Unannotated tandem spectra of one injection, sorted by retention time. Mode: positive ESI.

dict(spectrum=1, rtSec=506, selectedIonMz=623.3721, data=[(463.2063, 44.2), (476.2173, 61.9), (477.2246, 45.1), (485.2307, 100.0), (515.2358, 42.8), (521.2518, 59.5), (531.2394, 87.0), (532.2430, 45.6), (549.2499, 42.8), (550.2561, 45.6), (551.2664, 94.0), (552.2668, 50.2), (559.2309, 80.5), (560.2328, 76.7), (561.2416, 55.8), (577.2445, 56.3), (605.2762, 68.8), (620.2839, 42.8)])

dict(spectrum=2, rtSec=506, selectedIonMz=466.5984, data=[(109.1002, 56.0), (124.9988, 62.7), (135.0934, 60.0), (153.0941, 65.3), (240.9408, 64.0), (270.2559, 69.4), (274.1329, 68.0), (298.1395, 74.7), (321.1395, 60.0), (352.6830, 58.7), (356.8994, 73.3), (357.2415, 56.0), (387.2431, 60.0), (394.2151, 70.7), (398.7433, 80.0), (424.2869, 60.0), (431.2873, 77.4), (464.3800, 100.0)])

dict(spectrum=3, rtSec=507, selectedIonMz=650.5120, data=[(105.0728, 32.5), (125.9382, 30.7), (133.0841, 31.9), (145.1107, 33.1), (326.2190, 36.1), (473.3140, 30.1), (569.8309, 31.3), (581.2252, 36.8), (593.2170, 38.6), (604.0930, 32.5), (621.2023, 35.5), (630.2910, 31.3), (646.7422, 30.1), (647.4438, 68.1), (647.9506, 56.6), (648.2055, 32.5), (648.4437, 100.0), (648.9505, 30.1)])

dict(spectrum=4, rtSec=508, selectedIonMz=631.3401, data=[(114.0496, 5.3), (147.0081, 5.2), (199.1288, 5.6), (221.1349, 7.8), (295.0381, 5.6), (299.1194, 4.6), (333.2066, 4.6), (479.8341, 4.8), (537.2242, 6.9), (556.2944, 4.7), (598.5500, 6.1), (621.3610, 5.0), (627.9354, 5.1), (628.4069, 100.0), (628.7084, 4.7), (628.9074, 69.1), (629.0190, 4.8), (629.4078, 42.1)])

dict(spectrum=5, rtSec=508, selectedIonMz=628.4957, data=[(133.0864, 20.5), (188.1076, 25.4), (220.9326, 18.7), (288.9302, 21.3), (313.2826, 19.4), (393.7603, 21.3), (464.2883, 19.8), (538.2208, 34.0), (550.2614, 22.0), (555.2298, 26.1), (581.2081, 23.9), (607.3300, 21.3), (625.2910, 100.0), (625.3900, 34.3), (626.2838, 55.2), (626.4280, 35.8), (626.4878, 23.5), (626.9260, 25.8)])

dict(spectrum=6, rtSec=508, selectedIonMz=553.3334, data=[(121.0626, 42.7), (133.0887, 44.7), (165.0502, 45.6), (187.0366, 47.6), (226.9457, 61.2), (267.0563, 42.7), (269.1284, 42.7), (357.1511, 46.6), (393.2076, 55.3), (456.7688, 53.4), (466.7139, 49.5), (496.2651, 43.7), (509.7869, 51.4), (543.7647, 54.4), (550.4980, 49.5), (551.2560, 100.0), (551.3632, 98.0), (551.5258, 48.5)])

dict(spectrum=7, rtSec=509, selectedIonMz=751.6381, data=[(121.1000, 24.9), (149.1342, 19.5), (207.2148, 20.5), (226.9539, 31.4), (239.2357, 26.3), (325.2329, 22.5), (475.3192, 24.2), (495.2928, 70.7), (497.3081, 100.0), (498.3177, 21.8), (575.4319, 51.9), (593.4340, 29.4), (719.3404, 20.5), (719.7994, 20.1), (736.5772, 18.4), (748.4039, 23.9), (749.4102, 20.1), (749.5169, 42.7)])

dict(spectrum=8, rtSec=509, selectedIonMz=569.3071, data=[(82.9786, 12.5), (122.1026, 10.4), (133.0889, 10.2), (226.9503, 15.6), (258.2342, 10.8), (259.2424, 10.2), (308.9486, 11.0), (311.2563, 37.5), (313.2738, 100.0), (314.2798, 18.8), (325.7058, 10.6), (335.1714, 12.1), (456.4208, 10.0), (504.2589, 11.9), (534.9900, 11.0), (540.4207, 13.5), (549.4858, 29.8), (550.4908, 17.3)])

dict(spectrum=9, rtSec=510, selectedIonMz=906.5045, data=[(155.9709, 76.6), (184.0773, 68.9), (195.0341, 65.0), (299.1095, 65.0), (374.3008, 72.7), (395.1646, 83.1), (420.1823, 68.9), (425.1112, 68.9), (450.6620, 63.6), (471.1808, 63.6), (567.2308, 100.0), (653.2697, 88.3), (725.7319, 62.3), (749.3241, 77.9), (797.5168, 62.3), (811.3217, 65.0), (811.8202, 68.9), (816.3422, 79.2)])

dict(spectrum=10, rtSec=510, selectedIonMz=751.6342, data=[(184.0710, 23.7), (237.2189, 22.6), (251.1990, 29.7), (291.6994, 18.7), (306.2379, 18.7), (311.2656, 30.4), (313.2715, 20.5), (381.2710, 20.8), (495.2926, 92.6), (497.3052, 100.0), (498.3188, 44.5), (550.3057, 18.4), (574.3163, 18.4), (668.4827, 21.6), (709.3812, 21.6), (737.4881, 22.3), (744.9477, 18.4), (749.5099, 25.8)])

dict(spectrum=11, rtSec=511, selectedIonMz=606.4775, data=[(176.1046, 21.6), (183.0827, 21.6), (199.1296, 21.2), (201.0774, 21.2), (377.2139, 21.9), (515.2340, 53.9), (531.2383, 49.4), (532.2376, 40.1), (533.2474, 24.9), (549.2451, 38.3), (550.2534, 43.9), (551.2521, 28.6), (559.2291, 100.0), (560.2319, 27.9), (591.2561, 78.4), (592.2707, 21.9), (603.9186, 35.7), (604.4236, 48.3)])

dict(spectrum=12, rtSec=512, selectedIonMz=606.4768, data=[(133.0846, 12.3), (263.1728, 10.3), (276.1522, 13.6), (309.1838, 10.6), (344.2526, 12.6), (362.7510, 10.3), (532.2407, 11.3), (550.2598, 12.8), (559.2349, 18.6), (571.1686, 13.6), (591.2540, 13.9), (592.3085, 16.6), (595.3989, 34.2), (596.3997, 16.6), (603.3993, 14.9), (603.9147, 82.2), (604.4187, 100.0), (604.9169, 32.4)])

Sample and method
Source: Cyanobacteria
Mass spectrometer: maXis
Study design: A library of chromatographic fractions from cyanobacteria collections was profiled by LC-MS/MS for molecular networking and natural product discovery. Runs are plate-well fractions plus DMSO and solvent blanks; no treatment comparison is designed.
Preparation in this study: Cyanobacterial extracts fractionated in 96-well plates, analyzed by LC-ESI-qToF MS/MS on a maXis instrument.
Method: LC-ESI-qToF MS/MS, maXis
Study: Cyanobacteria
MassIVE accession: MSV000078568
